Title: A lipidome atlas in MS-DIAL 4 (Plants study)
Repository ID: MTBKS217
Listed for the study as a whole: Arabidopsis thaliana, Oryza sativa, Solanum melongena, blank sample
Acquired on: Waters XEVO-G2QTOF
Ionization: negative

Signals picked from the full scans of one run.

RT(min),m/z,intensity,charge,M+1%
7.57,124.0509,4.1e2,-,-
7.57,144.9251,2.8e2,-,-
7.57,159.9791,5.5e2,-,-
7.57,106.0434,3.3e2,-,-
7.57,148.0549,2.8e2,-,-
7.57,137.0381,2.4e2,-,-
7.58,101.9364,3.2e2,-,-
7.58,255.8238,4.2e2,-,-
7.58,698.4771,3.7e2,-,-
7.59,691.4305,3.8e2,-,-
7.59,221.8411,2.7e2,-,-
7.59,106.0389,4.0e2,-,-
7.59,187.9386,3.8e2,-,-
7.60,670.4417,3.6e2,-,-
7.60,160.8900,2.7e2,-,-
7.61,102.9327,3.1e2,-,-
7.61,136.0551,3.1e2,-,-
7.62,944.7627,6.6e2,-,-
7.62,938.5429,3.8e2,-,-
7.62,1091.8373,3.3e2,-,-
7.62,670.4595,4.7e2,-,-
7.62,731.4264,2.7e2,1,37
7.63,257.8185,3.4e2,-,-
7.63,756.4365,2.9e2,-,-
7.64,197.8063,4.2e2,-,-
7.64,951.5040,3.3e2,-,-
7.64,322.7166,2.8e2,-,-
7.64,231.9337,4.2e2,-,-
7.65,144.9227,5.6e2,-,-
7.65,670.4485,5.2e2,-,-
7.66,101.9333,5.2e2,-,-
7.66,182.8383,3.2e2,-,-
7.66,200.8564,3.1e2,-,-
7.66,944.7737,4.8e2,-,-
7.66,127.0522,3.6e2,-,-
7.66,691.4380,3.1e2,-,-
7.66,1089.8517,4.3e2,1,88
7.66,160.9720,2.8e2,-,-
7.67,197.8048,3.8e2,-,-
7.67,322.7114,2.6e2,-,-
7.67,521.5280,3.6e2,-,-
7.67,146.9656,3.6e2,-,-
7.67,870.6164,2.5e2,-,-
7.68,124.0454,6.3e2,-,-
7.68,159.9781,4.4e2,-,-
7.68,673.4783,3.8e2,-,-
7.68,937.5336,6.1e2,-,-
7.68,162.8953,3.3e2,-,-
7.69,134.0356,5.0e2,-,-
7.69,694.4520,3.3e2,-,-
7.69,672.4654,5.6e2,-,-
7.69,870.6322,3.0e2,-,-
7.71,197.8094,4.1e2,-,-
7.71,195.8100,3.7e2,-,-
7.71,673.4726,3.4e2,-,-
7.71,106.0420,4.8e2,-,-
7.71,670.4555,4.5e2,-,-
7.71,955.7623,3.7e2,-,-
7.72,938.5286,6.5e2,-,-
7.72,955.7759,6.1e2,-,-
7.72,123.0566,4.9e2,-,-
7.72,156.9812,3.4e2,-,-
7.72,107.0247,2.6e2,-,-
7.73,144.9239,4.4e2,-,-
7.73,485.2863,3.8e2,-,-
7.73,142.8829,4.6e2,-,-
7.73,159.9749,3.5e2,-,-
7.74,197.8072,4.3e2,-,-
7.74,219.8466,3.7e2,-,-
7.74,691.4363,3.9e2,1,42
7.74,195.8152,2.9e2,-,-
7.74,245.9499,3.6e2,-,-
7.74,138.0630,2.5e2,-,-
7.75,110.0391,2.8e2,-,-
7.75,955.7567,4.1e2,-,-
7.75,112.9963,4.1e2,-,-
7.76,111.0188,4.1e2,-,-
7.76,136.0519,3.0e2,-,-
7.77,937.5334,3.2e2,-,-
7.77,672.4667,6.5e2,-,-
7.77,123.0553,3.8e2,-,-
7.77,257.8182,3.8e2,-,-
7.77,187.9426,3.6e2,-,-
7.77,255.8212,3.0e2,-,-
7.78,221.8420,3.5e2,-,-
7.78,134.0357,2.9e2,-,-
7.78,120.0565,2.9e2,-,-
7.78,245.9462,3.3e2,-,-
7.79,673.4776,3.8e2,-,-
7.79,146.9681,3.5e2,-,-
7.79,698.4740,5.4e2,-,-
7.79,231.9312,4.6e2,-,-
7.79,139.0513,2.5e2,-,-
7.80,970.7796,3.5e2,-,-
7.80,148.0522,3.2e2,-,-
7.81,123.0546,4.3e2,-,-
7.81,106.0402,4.3e2,-,-
7.81,257.8233,4.9e2,-,-
7.81,1103.8768,2.7e2,-,-
7.82,187.9433,4.0e2,-,-
7.82,127.0485,3.6e2,-,-
7.82,755.4207,3.3e2,-,-
7.82,694.4577,3.2e2,-,-
7.82,221.8379,3.2e2,-,-
7.82,112.9981,3.0e2,-,-
7.82,377.2700,3.0e2,-,-
7.82,969.7604,4.0e2,-,-
7.82,150.0668,3.3e2,-,-
7.82,696.4729,5.1e2,-,-
7.82,142.8832,3.7e2,-,-
7.82,698.4876,2.6e2,-,-
7.83,673.4663,3.5e2,-,-
7.83,101.9374,3.5e2,-,-
7.83,322.7149,3.2e2,-,-
7.84,697.4802,5.7e2,-,-
7.84,148.0496,2.7e2,-,-
7.85,159.9764,7.2e2,-,-
7.85,144.8810,5.2e2,-,-
7.85,670.4472,4.0e2,-,-
7.85,130.0417,2.8e2,-,-
7.85,160.8942,2.6e2,-,-
7.85,182.8359,2.5e2,-,-
7.86,255.8196,3.0e2,-,-
7.86,732.4447,3.4e2,1,22
7.86,200.8584,2.9e2,-,-
7.87,144.9215,4.8e2,-,-
7.87,112.9856,3.5e2,-,-
7.88,127.0524,3.0e2,-,-
7.88,694.4436,2.4e2,-,-
7.88,136.0521,6.3e2,-,-
7.88,101.9338,6.0e2,-,-
7.88,947.7341,3.1e2,-,-
7.89,937.5505,3.1e2,-,-
7.89,122.0290,2.7e2,-,-
7.90,156.9780,3.1e2,-,-
7.90,102.9294,2.7e2,-,-
7.90,115.9238,2.6e2,-,-
7.90,174.9569,2.8e2,-,-
7.91,197.8086,6.0e2,-,-
7.91,195.8082,3.7e2,-,-
7.91,947.7492,3.6e2,-,-
7.92,536.5494,3.8e2,-,-
7.92,110.0351,3.7e2,-,-
7.92,960.7667,2.8e2,-,-
7.92,970.7866,6.6e2,-,-
7.92,535.5426,6.0e2,-,-
7.93,257.8221,4.0e2,-,-
7.93,947.7403,3.9e2,-,-
7.93,142.8817,3.7e2,-,-
7.93,697.4787,6.3e2,-,-
7.93,219.8439,3.7e2,-,-
7.93,125.0330,3.5e2,-,-
7.94,693.4584,6.7e2,-,-
7.94,938.5207,5.2e2,1,79
7.94,673.4781,3.5e2,-,-
7.94,110.0397,2.9e2,-,-
7.94,255.8207,2.6e2,-,-
7.95,187.9418,2.6e2,-,-
7.95,698.4823,3.3e2,1,68
7.95,221.8442,2.5e2,-,-
7.95,197.8068,4.9e2,-,-
7.96,112.9835,3.7e2,-,-
7.96,732.4367,2.8e2,-,-
7.96,948.7511,3.7e2,-,-
7.97,245.9505,3.2e2,-,-
7.97,257.8159,2.8e2,-,-
7.97,951.5181,2.9e2,-,-
7.97,142.8845,2.5e2,-,-
7.98,769.4435,2.6e2,-,-
7.98,195.8095,5.3e2,-,-
7.98,322.7142,2.4e2,-,-
7.99,201.9557,4.4e2,-,-
7.99,123.0558,4.0e2,-,-
7.99,125.0333,3.1e2,-,-
7.99,959.7780,2.7e2,-,-
8.00,1117.8887,6.5e2,-,-
8.00,195.8124,4.1e2,-,-
8.00,137.0346,2.9e2,-,-
8.00,245.9455,2.5e2,-,-
8.01,231.9280,4.7e2,-,-
8.01,150.0638,4.0e2,-,-
8.01,729.4231,2.8e2,-,-
8.01,1118.9045,5.4e2,1,30
8.01,694.4426,4.5e2,-,-
8.02,127.0461,3.2e2,-,-
8.02,112.9991,2.5e2,-,-
8.03,699.4977,2.7e2,-,-
8.03,697.4842,5.2e2,-,-
8.03,962.7694,3.6e2,-,-
8.03,120.0570,2.8e2,-,-
8.04,1118.8844,4.7e2,-,-
8.05,148.0520,4.3e2,-,-
8.05,245.9493,2.9e2,-,-
8.05,705.4328,2.7e2,-,-
8.06,231.9303,4.3e2,-,-
8.06,988.7771,3.8e2,1,58
8.06,670.4445,3.1e2,-,-
8.06,255.8238,2.7e2,-,-
8.06,938.5335,2.5e2,-,-
8.06,150.0655,3.0e2,-,-
